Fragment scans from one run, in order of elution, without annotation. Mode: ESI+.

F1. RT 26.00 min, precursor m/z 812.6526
{534.4051, 17};
{535.2655, 100};
{535.9293, 4}

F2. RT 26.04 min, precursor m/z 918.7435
{595.5777, 14};
{596.5723, 49};
{597.5728, 56};
{598.5587, 30};
{599.5562, 29};
{620.6169, 6};
{621.5399, 13};
{622.5683, 21};
{623.5467, 23};
{624.4910, 5};
{625.5903, 4};
{883.8210, 9};
{901.1021, 39};
{901.7990, 100}

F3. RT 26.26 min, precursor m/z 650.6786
{295.2843, 64};
{323.3475, 100};
{328.3528, 13};
{351.3562, 7};
{356.4100, 12};
{618.6595, 14};
{632.6027, 13}

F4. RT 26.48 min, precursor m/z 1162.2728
{580.6371, 50};
{581.6404, 100};
{582.6434, 49}

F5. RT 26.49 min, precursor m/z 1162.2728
{580.7758, 51};
{581.7351, 100};
{582.6765, 54}

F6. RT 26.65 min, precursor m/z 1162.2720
{580.6376, 48};
{581.6409, 100};
{582.6438, 50}

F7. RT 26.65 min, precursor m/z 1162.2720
{580.7169, 50};
{581.6635, 100};
{582.6378, 46}

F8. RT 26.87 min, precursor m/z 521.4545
{109.1333, 4};
{121.0734, 5};
{123.1207, 11};
{135.0528, 9};
{137.1294, 7};
{149.1366, 4};
{211.0911, 34};
{219.1338, 12};
{237.1112, 52};
{285.1952, 14};
{293.1965, 9};
{447.4230, 7};
{503.5173, 14};
{521.4498, 100}

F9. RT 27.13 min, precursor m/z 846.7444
{547.5934, 10};
{548.5229, 10};
{549.5126, 24};
{550.5407, 46};
{551.5544, 44};
{561.6009, 21};
{572.5227, 22};
{573.5458, 29};
{574.5691, 21};
{575.5699, 34};
{576.5276, 10};
{811.7955, 18};
{828.8770, 34};
{829.7732, 100}

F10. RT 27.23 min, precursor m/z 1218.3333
{608.6689, 50};
{609.6718, 100};
{610.6752, 47}

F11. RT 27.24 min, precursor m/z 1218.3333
{608.7460, 51};
{609.7072, 100};
{610.6981, 53}

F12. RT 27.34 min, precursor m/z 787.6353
{186.9920, 41};
{595.5248, 37};
{601.5656, 75};
{609.4982, 23};
{613.5833, 60};
{637.6309, 28};
{649.5204, 22};
{651.5707, 31};
{663.6038, 51};
{677.6133, 33};
{691.6108, 27};
{705.5664, 27};
{731.5178, 32};
{769.8084, 100}

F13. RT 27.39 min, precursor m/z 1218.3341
{608.6688, 50};
{609.6718, 100};
{610.6751, 51}

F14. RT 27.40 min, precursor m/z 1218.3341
{608.7542, 49};
{609.7077, 100};
{610.7100, 53}

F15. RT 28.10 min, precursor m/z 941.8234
{592.6464, 12};
{593.6277, 14};
{594.6779, 12};
{616.6820, 8};
{618.6882, 8};
{619.7236, 13};
{620.6710, 11};
{628.6542, 8};
{644.6281, 14};
{883.6249, 7};
{906.0521, 10};
{923.1931, 16};
{923.9542, 100};
{924.8873, 72}

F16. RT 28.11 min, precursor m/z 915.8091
{590.5706, 15};
{601.7060, 18};
{602.5682, 22};
{604.6334, 18};
{615.5539, 17};
{616.5361, 43};
{617.5726, 21};
{618.5455, 37};
{628.6465, 15};
{630.5760, 17};
{880.8719, 14};
{897.8633, 29};
{898.8154, 100};
{915.8035, 62}

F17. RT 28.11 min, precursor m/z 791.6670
{187.0043, 29};
{411.4821, 19};
{513.3976, 12};
{527.4346, 18};
{569.5351, 17};
{581.5822, 13};
{595.4907, 49};
{605.6556, 64};
{609.5187, 30};
{617.6764, 55};
{655.6043, 21};
{665.6547, 16};
{695.6597, 14};
{773.8008, 100}

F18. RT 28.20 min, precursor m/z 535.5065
{121.0292, 29};
{123.0888, 26};
{135.0402, 39};
{137.0691, 24};
{141.1416, 23};
{149.1089, 23};
{237.2280, 21};
{261.2776, 52};
{279.1563, 89};
{281.3192, 49};
{293.2038, 32};
{295.2736, 22};
{467.3713, 100};
{517.4439, 47}

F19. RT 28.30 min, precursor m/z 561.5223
{135.1246, 19};
{225.1940, 30};
{245.3019, 35};
{251.2437, 17};
{261.2512, 26};
{279.2374, 49};
{281.2741, 92};
{299.2351, 45};
{307.3208, 16};
{311.2803, 19};
{319.2199, 30};
{321.3111, 32};
{543.4587, 100};
{544.4298, 25}

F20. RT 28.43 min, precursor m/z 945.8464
{661.6708, 6};
{674.6206, 6};
{689.7535, 6};
{855.9139, 14};
{877.6164, 6};
{885.8022, 7};
{887.7786, 11};
{901.9963, 7};
{906.9700, 10};
{909.6363, 9};
{917.9914, 6};
{927.3211, 40};
{927.9940, 100};
{928.9755, 22}

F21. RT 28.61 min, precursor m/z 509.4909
{111.0929, 48};
{113.0745, 24};
{123.1253, 26};
{125.0997, 33};
{127.1690, 34};
{137.1248, 35};
{141.1592, 44};
{155.1918, 40};
{165.1452, 22};
{211.2216, 57};
{249.2773, 54};
{267.2327, 100};
{283.2451, 95};
{491.3224, 28}

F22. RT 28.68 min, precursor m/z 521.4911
{109.0209, 18};
{121.1391, 16};
{123.0621, 17};
{135.0371, 13};
{149.1529, 23};
{151.0869, 12};
{163.0932, 21};
{177.1470, 15};
{191.1454, 12};
{205.1046, 11};
{261.1737, 54};
{279.1952, 100};
{283.2180, 28};
{503.4133, 27}

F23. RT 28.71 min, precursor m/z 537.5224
{123.1548, 44};
{136.9232, 40};
{141.0700, 53};
{155.1405, 43};
{183.1815, 28};
{211.1777, 49};
{249.2486, 35};
{263.3128, 27};
{267.3370, 90};
{297.3482, 32};
{311.3886, 80};
{469.3418, 40};
{519.2991, 100};
{520.3065, 61}

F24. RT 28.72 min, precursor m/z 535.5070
{135.0564, 9};
{141.0667, 10};
{149.0926, 20};
{163.1390, 9};
{225.2223, 16};
{237.2308, 10};
{261.2560, 22};
{279.1697, 54};
{281.2073, 17};
{293.3408, 15};
{399.1827, 12};
{411.2612, 11};
{467.2684, 100};
{517.4084, 39}

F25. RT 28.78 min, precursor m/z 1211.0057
{594.3219, 5};
{728.7151, 4};
{783.0160, 6};
{955.8640, 4};
{956.9946, 6};
{1045.9103, 5};
{1151.0660, 4};
{1152.2266, 4};
{1175.0663, 23};
{1176.0804, 18};
{1179.2346, 7};
{1193.0819, 100};
{1193.9628, 9};
{1194.6223, 6}

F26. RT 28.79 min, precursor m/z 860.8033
{559.5740, 7};
{561.5078, 29};
{562.5587, 6};
{563.5916, 40};
{576.5509, 5};
{577.6985, 6};
{587.6573, 5};
{589.6669, 6};
{594.6926, 7};
{603.5627, 8};
{604.7321, 7};
{824.9180, 9};
{842.8568, 100};
{843.8702, 89}

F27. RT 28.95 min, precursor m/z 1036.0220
{475.4937, 12};
{489.6713, 10};
{507.5115, 12};
{511.5416, 18};
{525.5345, 19};
{543.5114, 7};
{567.6536, 7};
{581.5610, 10};
{585.6002, 10};
{599.6033, 13};
{617.6973, 7};
{944.1061, 15};
{962.0279, 48};
{1018.0956, 100}

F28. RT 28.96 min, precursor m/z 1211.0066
{450.6850, 5};
{566.6835, 5};
{707.7154, 6};
{782.8079, 8};
{783.7392, 15};
{915.8342, 9};
{1006.3764, 5};
{1166.0863, 5};
{1168.1390, 6};
{1176.2772, 8};
{1177.1475, 11};
{1184.1245, 13};
{1194.0959, 100};
{1195.0781, 17}

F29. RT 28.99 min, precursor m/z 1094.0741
{530.4868, 4};
{531.6180, 5};
{552.4875, 4};
{601.9478, 4};
{851.7833, 4};
{1024.8126, 4};
{1026.0037, 6};
{1034.2378, 7};
{1036.2906, 9};
{1049.9886, 7};
{1051.9655, 6};
{1057.9413, 14};
{1076.1447, 100};
{1077.1011, 13}

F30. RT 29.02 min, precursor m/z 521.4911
{121.1421, 16};
{135.1255, 19};
{141.1400, 16};
{149.1539, 18};
{211.1837, 16};
{237.1539, 27};
{249.2983, 21};
{261.2594, 41};
{265.2219, 34};
{267.2672, 37};
{279.1938, 100};
{293.2973, 30};
{295.2777, 35};
{503.4774, 50}

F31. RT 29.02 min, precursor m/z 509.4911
{109.1375, 8};
{111.1140, 9};
{125.0417, 11};
{127.0553, 8};
{141.0372, 12};
{151.1088, 9};
{155.1679, 14};
{211.1329, 16};
{249.2719, 17};
{267.2658, 19};
{283.1826, 100};
{441.2574, 11};
{491.3652, 13};
{492.2491, 8}

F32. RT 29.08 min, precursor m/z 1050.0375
{489.5364, 15};
{507.6036, 14};
{525.5781, 27};
{539.5989, 6};
{543.6050, 10};
{581.5885, 10};
{599.6263, 15};
{617.6313, 10};
{958.0080, 17};
{976.0490, 48};
{994.1322, 4};
{1014.1870, 5};
{1032.0437, 100};
{1050.0295, 21}

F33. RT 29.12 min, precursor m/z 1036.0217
{475.5393, 8};
{489.5368, 9};
{493.5123, 9};
{507.5880, 11};
{525.5467, 15};
{581.7083, 11};
{585.7087, 7};
{599.6086, 11};
{603.6117, 6};
{617.6766, 7};
{944.2036, 10};
{962.1186, 36};
{1018.0986, 100};
{1019.1285, 9}

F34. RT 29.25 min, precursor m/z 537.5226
{123.0640, 42};
{125.0949, 29};
{137.0400, 37};
{141.0845, 35};
{155.0694, 37};
{211.1681, 69};
{249.3154, 43};
{267.2300, 84};
{271.1100, 42};
{281.2193, 28};
{311.2555, 100};
{469.3498, 46};
{519.4736, 71};
{520.3618, 52}

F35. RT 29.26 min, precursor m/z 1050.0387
{489.4974, 11};
{507.5207, 10};
{525.5513, 19};
{543.6802, 5};
{581.5211, 11};
{595.6304, 4};
{599.5966, 9};
{613.6207, 4};
{617.7003, 6};
{958.0086, 6};
{976.0176, 36};
{1014.1984, 3};
{1032.0415, 100};
{1032.9655, 10}

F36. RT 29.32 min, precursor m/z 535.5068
{123.0424, 10};
{225.1653, 12};
{239.1845, 12};
{251.2430, 13};
{261.2177, 19};
{265.1824, 11};
{279.1776, 49};
{293.2977, 28};
{296.3225, 13};
{309.1464, 9};
{399.2338, 13};
{411.2245, 11};
{467.2740, 100};
{517.4247, 43}

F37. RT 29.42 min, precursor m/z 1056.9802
{673.7505, 6};
{804.6663, 6};
{814.9800, 7};
{994.0677, 5};
{999.0020, 5};
{1015.0716, 7};
{1020.4535, 7};
{1021.2507, 16};
{1022.2300, 11};
{1029.0837, 5};
{1031.4712, 7};
{1037.7651, 5};
{1038.9578, 100};
{1039.6696, 34}

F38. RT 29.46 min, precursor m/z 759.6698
{665.5863, 31};
{683.6284, 46};
{701.5916, 100};
{702.2903, 4};
{741.6894, 5}

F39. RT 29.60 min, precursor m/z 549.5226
{135.0757, 9};
{261.1589, 17};
{265.3001, 11};
{267.1997, 9};
{279.2045, 43};
{293.2413, 12};
{311.2708, 9};
{321.2804, 13};
{323.1889, 15};
{341.2036, 9};
{413.3019, 11};
{425.2847, 16};
{481.2765, 100};
{531.5134, 40}

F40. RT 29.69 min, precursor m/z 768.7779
{97.9850, 39};
{109.0993, 45};
{133.0872, 49};
{143.9105, 38};
{202.8447, 36};
{306.2579, 49};
{326.9476, 36};
{328.6972, 37};
{496.1552, 49};
{637.7025, 100}

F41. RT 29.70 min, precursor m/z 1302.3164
{557.5928, 5};
{615.6360, 12};
{633.7881, 4};
{651.6058, 20};
{669.6528, 13};
{689.6732, 7};
{707.7049, 18};
{725.6998, 28};
{743.7178, 38};
{1210.3284, 8};
{1228.3000, 37};
{1246.4354, 7};
{1266.3278, 10};
{1284.2833, 100}

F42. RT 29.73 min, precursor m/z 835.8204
{95.0850, 94};
{109.1013, 100};
{123.1166, 96};
{135.1167, 80};
{149.1320, 87};
{185.8613, 70};
{197.9043, 69};
{337.9961, 70};
{523.4617, 64};
{534.0438, 64};
{553.1036, 70};
{673.3857, 64};
{817.8253, 76};
{827.0966, 93}

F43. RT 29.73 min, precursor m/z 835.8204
{411.3342, 4};
{563.5618, 4};
{564.6818, 7};
{697.4919, 4};
{775.7237, 4};
{777.6239, 5};
{779.6868, 4};
{792.0760, 5};
{799.7294, 4};
{800.9827, 5};
{803.9708, 6};
{807.5585, 4};
{817.7030, 100};
{818.8398, 28}

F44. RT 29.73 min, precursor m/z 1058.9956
{407.4609, 2};
{549.3155, 2};
{780.6713, 2};
{802.9438, 2};
{960.0348, 2};
{1000.9254, 2};
{1013.3481, 2};
{1023.0165, 4};
{1024.1665, 2};
{1027.7827, 2};
{1036.1931, 2};
{1040.9928, 28};
{1042.0570, 13};
{1058.9941, 100}

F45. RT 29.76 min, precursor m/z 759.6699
{665.6483, 31};
{683.6422, 40};
{701.6498, 100};
{702.4972, 3};
{741.8276, 4}

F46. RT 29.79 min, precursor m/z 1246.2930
{615.7266, 6};
{633.6576, 4};
{651.6375, 10};
{668.0911, 3};
{669.6191, 100};
{1154.3928, 3};
{1210.2039, 3};
{1228.2069, 76}

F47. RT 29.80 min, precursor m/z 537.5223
{123.0974, 10};
{127.0711, 7};
{137.0808, 7};
{141.0862, 12};
{155.1487, 8};
{267.2649, 17};
{271.2260, 11};
{283.2011, 6};
{311.2239, 54};
{469.3802, 9};
{504.0111, 10};
{519.3909, 24};
{520.2024, 23};
{537.5283, 100}

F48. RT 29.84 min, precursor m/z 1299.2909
{557.6967, 9};
{613.7667, 12};
{631.7523, 9};
{649.8257, 9};
{705.7078, 13};
{723.7498, 16};
{725.6992, 12};
{741.6333, 23};
{742.7217, 11};
{743.7713, 14};
{1208.3652, 13};
{1226.3390, 34};
{1264.2941, 18};
{1282.2644, 100}

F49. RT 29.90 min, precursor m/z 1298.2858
{555.5913, 16};
{557.6677, 12};
{613.6534, 21};
{631.6977, 17};
{649.6923, 18};
{667.6679, 10};
{687.8354, 17};
{705.7657, 26};
{723.7770, 31};
{741.7402, 38};
{1206.3302, 10};
{1224.2190, 34};
{1262.3379, 17};
{1280.2894, 100}

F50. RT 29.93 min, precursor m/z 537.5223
{127.1487, 33};
{137.1224, 22};
{141.1237, 61};
{155.1349, 34};
{165.1087, 35};
{211.1070, 23};
{249.2711, 49};
{267.2867, 92};
{281.1204, 24};
{283.0896, 25};
{311.2922, 100};
{469.4706, 45};
{519.5058, 41};
{520.4337, 52}

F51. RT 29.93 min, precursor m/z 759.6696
{665.6707, 31};
{683.6749, 43};
{701.6371, 100};
{702.2812, 3};
{741.8297, 4}

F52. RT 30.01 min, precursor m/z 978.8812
{282.2337, 11};
{679.5896, 100};
{680.4065, 3};
{693.5854, 9};
{960.9680, 7};
{961.9362, 13}

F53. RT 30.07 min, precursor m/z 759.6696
{665.6832, 29};
{683.6541, 41};
{701.6944, 100};
{741.7598, 3}

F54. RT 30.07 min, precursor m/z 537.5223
{141.1456, 32};
{155.1793, 40};
{183.2350, 24};
{211.1134, 51};
{249.2610, 32};
{267.2957, 64};
{281.2634, 29};
{297.3048, 22};
{311.3361, 60};
{469.3462, 35};
{519.3420, 100};
{520.2006, 87};
{521.1580, 24};
{528.0552, 25}

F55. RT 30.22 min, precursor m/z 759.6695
{665.6714, 31};
{683.6967, 41};
{701.6562, 100};
{741.7407, 3}

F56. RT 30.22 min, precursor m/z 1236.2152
{551.6248, 3};
{553.6281, 15};
{555.7873, 5};
{571.5834, 5};
{609.6525, 7};
{611.7186, 4};
{627.6303, 28};
{629.7004, 11};
{645.6896, 13};
{663.6400, 100};
{665.6851, 24};
{1200.4058, 7};
{1218.2299, 85};
{1236.2150, 23}

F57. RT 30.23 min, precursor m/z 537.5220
{123.0946, 16};
{136.9797, 14};
{155.1132, 27};
{183.1246, 16};
{211.1518, 23};
{249.1977, 22};
{267.2069, 47};
{281.2067, 27};
{311.3134, 49};
{467.1645, 15};
{469.3554, 39};
{504.0813, 14};
{519.4127, 100};
{520.2430, 48}

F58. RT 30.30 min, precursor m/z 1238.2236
{553.5984, 6};
{554.7445, 7};
{627.7354, 8};
{628.7030, 16};
{629.7019, 12};
{647.6326, 7};
{663.7436, 30};
{664.7306, 57};
{665.6873, 50};
{666.6677, 17};
{667.7126, 7};
{1202.3561, 9};
{1220.2252, 100};
{1238.2417, 67}

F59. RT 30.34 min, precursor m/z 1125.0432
{716.6368, 4};
{730.7983, 4};
{842.8266, 6};
{868.7134, 6};
{966.9495, 5};
{1061.0458, 4};
{1065.1509, 7};
{1079.2014, 7};
{1089.0952, 7};
{1090.3514, 6};
{1093.4292, 5};
{1107.0703, 100};
{1108.2145, 11};
{1116.2522, 5}

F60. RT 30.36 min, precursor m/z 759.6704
{665.7031, 28};
{683.6655, 43};
{701.6707, 100};
{741.7738, 3}

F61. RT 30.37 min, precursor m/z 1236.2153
{551.6199, 6};
{553.6113, 16};
{555.6745, 6};
{609.7411, 8};
{627.6347, 24};
{629.6225, 8};
{645.6757, 12};
{663.0626, 9};
{663.6760, 100};
{665.7584, 29};
{1200.3315, 9};
{1217.6453, 17};
{1218.2975, 79};
{1236.2198, 37}

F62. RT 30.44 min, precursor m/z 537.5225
{123.0705, 21};
{125.1502, 15};
{127.1278, 19};
{137.1454, 18};
{141.1483, 19};
{151.1946, 15};
{155.0901, 23};
{183.1248, 15};
{211.2002, 47};
{267.2717, 79};
{311.2886, 64};
{469.4087, 45};
{519.3666, 100};
{520.1786, 57}

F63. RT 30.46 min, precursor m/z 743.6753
{667.5807, 72};
{674.4131, 9};
{675.4132, 4};
{685.6079, 100};
{686.3742, 5};
{724.9532, 6};
{725.6793, 16};
{726.4996, 5}

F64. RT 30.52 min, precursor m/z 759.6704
{665.7629, 27};
{683.6451, 42};
{701.6398, 100};
{702.4260, 3};
{741.6304, 4}

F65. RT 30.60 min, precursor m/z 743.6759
{667.6288, 71};
{674.2659, 12};
{675.3187, 4};
{685.6190, 100};
{724.6242, 3};
{725.6200, 17};
{726.5818, 5};
{743.6805, 33}

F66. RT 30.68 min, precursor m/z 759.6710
{665.6127, 30};
{683.6281, 43};
{701.6041, 100};
{702.3978, 4}

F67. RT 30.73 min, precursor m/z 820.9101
{563.6308, 1};
{564.6349, 1};
{801.8972, 1};
{802.9000, 1};
{820.9097, 100}

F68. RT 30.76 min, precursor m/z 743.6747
{667.7020, 66};
{674.3500, 12};
{675.3918, 4};
{685.6666, 100};
{724.8670, 3};
{725.6968, 14};
{726.5732, 3}

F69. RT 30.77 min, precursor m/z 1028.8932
{163.1477, 4};
{191.1789, 7};
{201.1629, 4};
{475.4289, 7};
{500.4449, 29};
{510.4667, 6};
{528.4763, 12};
{542.4555, 22};
{642.5445, 4};
{818.6989, 4};
{974.8663, 12};
{992.8764, 41};
{1010.8866, 100};
{1028.8948, 93}

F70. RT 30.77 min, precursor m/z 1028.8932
{500.4506, 5};
{542.4436, 7};
{974.9193, 9};
{992.9269, 27};
{1010.9059, 100}

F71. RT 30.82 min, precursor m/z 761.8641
{703.8419, 2};
{761.8591, 100}

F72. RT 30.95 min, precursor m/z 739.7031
{608.7902, 3};
{663.7840, 4};
{681.7013, 100};
{682.4261, 3}

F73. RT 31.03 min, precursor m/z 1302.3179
{615.6889, 15};
{633.7415, 5};
{651.7013, 22};
{669.6562, 12};
{689.7269, 6};
{707.7421, 17};
{725.7529, 26};
{743.7291, 31};
{857.8657, 5};
{1210.3735, 6};
{1228.2954, 35};
{1246.4486, 5};
{1266.2462, 9};
{1284.3295, 100}

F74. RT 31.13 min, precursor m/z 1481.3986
{99.8814, 67};
{187.0866, 74};
{235.0119, 71};
{243.8164, 100};
{269.8870, 83};
{586.2618, 81};
{631.2776, 75};
{662.9779, 63};
{733.7605, 74};
{930.3063, 70};
{930.8901, 69};
{1093.7175, 88};
{1197.4807, 90}

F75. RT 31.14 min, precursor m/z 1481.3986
{1086.2361, 18};
{1303.3181, 18};
{1411.8588, 20};
{1413.9679, 17};
{1416.5209, 17};
{1417.2333, 18};
{1424.5856, 16};
{1436.3192, 15};
{1445.2404, 16};
{1449.2793, 21};
{1450.4648, 24};
{1462.6870, 56};
{1463.4705, 100};
{1464.2241, 40}

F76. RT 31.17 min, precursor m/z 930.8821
{550.5231, 5};
{631.6998, 16};
{645.6813, 6};
{659.6102, 7};
{862.5198, 5};
{863.4881, 5};
{870.8472, 12};
{871.5742, 27};
{872.7576, 7};
{894.3632, 7};
{895.2581, 6};
{896.0190, 9};
{912.8566, 100};
{913.7352, 44}

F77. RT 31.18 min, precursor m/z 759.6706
{95.0847, 3};
{102.1271, 6};
{109.1001, 5};
{121.1012, 4};
{129.0227, 4};
{184.0731, 6};
{355.2949, 5};
{384.3251, 100};
{401.3512, 62};
{468.6888, 3};
{503.8700, 4};
{665.5972, 21};
{701.6141, 3};
{708.7029, 4}

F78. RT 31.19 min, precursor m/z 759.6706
{665.6221, 29};
{683.6379, 44};
{701.6194, 100};
{702.2261, 3}

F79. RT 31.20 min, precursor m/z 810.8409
{809.8381, 1};
{810.2635, 1};
{810.3370, 1};
{810.4033, 1};
{810.4764, 1};
{810.5413, 1};
{810.6053, 1};
{810.8411, 100};
{811.1359, 1};
{811.2039, 1};
{811.2749, 1}

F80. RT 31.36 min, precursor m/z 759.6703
{665.6523, 31};
{683.6617, 43};
{701.6404, 100}

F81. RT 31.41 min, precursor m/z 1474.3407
{1047.2472, 6};
{1220.0226, 9};
{1301.2208, 7};
{1314.3940, 8};
{1317.3481, 8};
{1407.0348, 7};
{1415.0610, 12};
{1416.8719, 11};
{1438.7266, 6};
{1439.3594, 9};
{1456.6307, 20};
{1457.5312, 100};
{1458.3347, 23};
{1466.4576, 6}

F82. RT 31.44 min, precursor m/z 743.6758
{667.6073, 71};
{674.2993, 13};
{675.3081, 5};
{685.5955, 100};
{724.9722, 3};
{725.6375, 12};
{726.5083, 4}

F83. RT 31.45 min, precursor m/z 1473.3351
{1044.3608, 3};
{1192.0953, 3};
{1405.4519, 3};
{1415.4818, 3};
{1419.2552, 2};
{1429.8354, 2};
{1436.8669, 4};
{1438.3505, 2};
{1441.3508, 2};
{1444.0529, 3};
{1455.0803, 29};
{1455.7156, 11};
{1456.3685, 15};
{1473.3433, 100}

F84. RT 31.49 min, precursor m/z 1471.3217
{1058.7113, 4};
{1111.8241, 5};
{1176.1658, 4};
{1184.3500, 5};
{1212.0918, 6};
{1357.4587, 4};
{1402.6290, 4};
{1411.2059, 4};
{1435.1962, 4};
{1440.0594, 5};
{1452.3386, 7};
{1453.2965, 30};
{1454.2701, 22};
{1471.3392, 100}

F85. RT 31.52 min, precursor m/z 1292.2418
{553.5964, 19};
{609.6173, 15};
{611.6475, 12};
{627.6532, 16};
{629.6711, 11};
{645.6744, 22};
{683.6883, 18};
{701.6898, 26};
{719.7897, 25};
{737.6325, 43};
{1200.2438, 21};
{1218.1909, 33};
{1256.2855, 24};
{1274.2573, 100}

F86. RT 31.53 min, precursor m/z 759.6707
{665.6297, 29};
{683.6393, 43};
{701.6227, 100}

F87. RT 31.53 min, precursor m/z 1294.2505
{554.6747, 8};
{646.7129, 11};
{701.8514, 11};
{702.7134, 12};
{703.7131, 10};
{720.7455, 13};
{721.7352, 12};
{737.7549, 10};
{738.7111, 19};
{739.7450, 16};
{1202.2042, 17};
{1220.3356, 27};
{1258.2526, 21};
{1276.2668, 100}

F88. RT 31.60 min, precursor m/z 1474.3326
{746.9194, 86};
{747.7706, 31};
{783.8360, 6};
{812.5928, 6};
{836.6720, 7};
{881.7419, 6};
{1052.3406, 6};
{1111.0917, 6};
{1205.2915, 7};
{1393.2418, 7};
{1438.5321, 7};
{1455.9419, 14};
{1456.6978, 23};
{1474.3400, 100}

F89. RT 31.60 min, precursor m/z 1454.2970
{846.8234, 13};
{847.9315, 5};
{1007.6497, 4};
{1024.8783, 5};
{1043.8254, 5};
{1311.8730, 5};
{1393.2191, 4};
{1397.3218, 7};
{1398.2360, 5};
{1419.6302, 10};
{1437.0559, 42};
{1437.8304, 14};
{1438.4729, 8};
{1454.2902, 100}

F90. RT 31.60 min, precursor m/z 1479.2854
{1476.8314, 1};
{1477.0043, 1};
{1477.1749, 2};
{1477.3478, 2};
{1477.5195, 2};
{1477.6873, 2};
{1479.2860, 100}

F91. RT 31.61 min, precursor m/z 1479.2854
{1478.5056, 100};
{1479.2843, 36}

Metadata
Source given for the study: soil microbial community
Acquired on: LTQ Orbitrap Velos Pro
Time: 0 min after wet-up
Material: arid grassland soil
Treatment: dry soil, no rewetting
Method: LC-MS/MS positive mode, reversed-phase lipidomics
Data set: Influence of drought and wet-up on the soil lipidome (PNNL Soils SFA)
